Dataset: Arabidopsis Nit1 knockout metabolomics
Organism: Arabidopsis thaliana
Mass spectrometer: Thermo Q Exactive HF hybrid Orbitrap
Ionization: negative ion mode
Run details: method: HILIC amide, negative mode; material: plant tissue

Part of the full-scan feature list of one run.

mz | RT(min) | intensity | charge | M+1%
116.927 | 13.84 | 3.3e5 | - | -
254.015 | 13.84 | 2.3e5 | - | -
134.894 | 13.84 | 2.6e5 | - | -
133.013 | 13.88 | 6.0e5 | - | -
116.927 | 13.91 | 3.3e5 | - | -
265.912 | 13.93 | 2.8e5 | - | -
128.034 | 13.97 | 2.0e6 | - | -
112.984 | 13.97 | 3.9e5 | - | -
119.946 | 13.98 | 2.6e5 | - | -
101.023 | 13.99 | 4.0e5 | - | -
112.985 | 14.01 | 3.7e5 | - | -
119.946 | 14.02 | 2.3e5 | - | -
119.946 | 14.04 | 2.6e5 | - | -
128.034 | 14.08 | 1.9e6 | - | -
116.927 | 14.08 | 4.1e5 | - | -
119.946 | 14.10 | 2.3e5 | - | -
112.984 | 14.11 | 3.9e5 | - | -
161.913 | 14.11 | 3.2e5 | - | -
128.034 | 14.12 | 1.9e6 | - | -
115.920 | 14.16 | 2.3e5 | - | -
112.984 | 14.21 | 3.7e5 | - | -
128.034 | 14.28 | 2.1e6 | - | -
134.894 | 14.28 | 4.9e5 | - | -
161.913 | 14.28 | 3.4e5 | - | -
112.984 | 14.30 | 4.2e5 | - | -
119.946 | 14.31 | 3.4e5 | - | -
144.923 | 14.31 | 3.2e5 | - | -
128.034 | 14.33 | 2.0e6 | - | -
101.023 | 14.34 | 3.5e5 | - | -
112.984 | 14.36 | 4.4e5 | - | -
115.920 | 14.36 | 4.0e5 | - | -
128.034 | 14.37 | 2.1e6 | - | -
134.894 | 14.41 | 4.6e5 | - | -
101.023 | 14.41 | 3.3e5 | - | -
115.920 | 14.43 | 4.8e5 | - | -
112.984 | 14.43 | 4.6e5 | - | -
115.920 | 14.49 | 5.1e5 | - | -
119.946 | 14.51 | 6.2e5 | - | -
144.923 | 14.51 | 5.4e5 | - | -
112.984 | 14.53 | 4.4e5 | - | -
128.034 | 14.55 | 2.2e6 | - | -
119.946 | 14.59 | 6.6e5 | - | -
112.984 | 14.59 | 4.3e5 | - | -
101.933 | 14.59 | 2.2e5 | - | -
144.923 | 14.59 | 6.2e5 | - | -
112.985 | 14.62 | 4.0e5 | - | -
144.922 | 14.65 | 6.4e5 | - | -
112.984 | 14.65 | 4.2e5 | - | -
101.933 | 14.66 | 2.5e5 | - | -
134.894 | 14.69 | 4.0e5 | - | -
101.933 | 14.69 | 2.5e5 | - | -
144.922 | 14.72 | 7.0e5 | - | -
115.920 | 14.74 | 7.9e5 | - | -
112.984 | 14.75 | 4.4e5 | - | -
133.013 | 14.75 | 6.0e5 | - | -
128.034 | 14.76 | 2.2e6 | - | -
134.894 | 14.76 | 4.0e5 | - | -
101.933 | 14.79 | 2.6e5 | - | -
128.034 | 14.81 | 2.2e6 | - | -
133.013 | 14.81 | 6.2e5 | - | -
116.927 | 14.82 | 6.8e5 | - | -
112.984 | 14.82 | 4.4e5 | - | -
121.943 | 14.82 | 2.7e5 | - | -
144.922 | 14.82 | 7.3e5 | - | -
91.003 | 14.87 | 1.8e6 | - | -
112.985 | 14.87 | 4.5e5 | - | -
128.034 | 14.88 | 2.3e6 | - | -
92.927 | 14.88 | 2.1e5 | - | -
101.933 | 14.90 | 2.9e5 | - | -
128.034 | 14.95 | 2.1e6 | - | -
144.922 | 14.96 | 7.8e5 | - | -
112.984 | 14.98 | 4.5e5 | - | -
101.933 | 14.99 | 3.1e5 | - | -
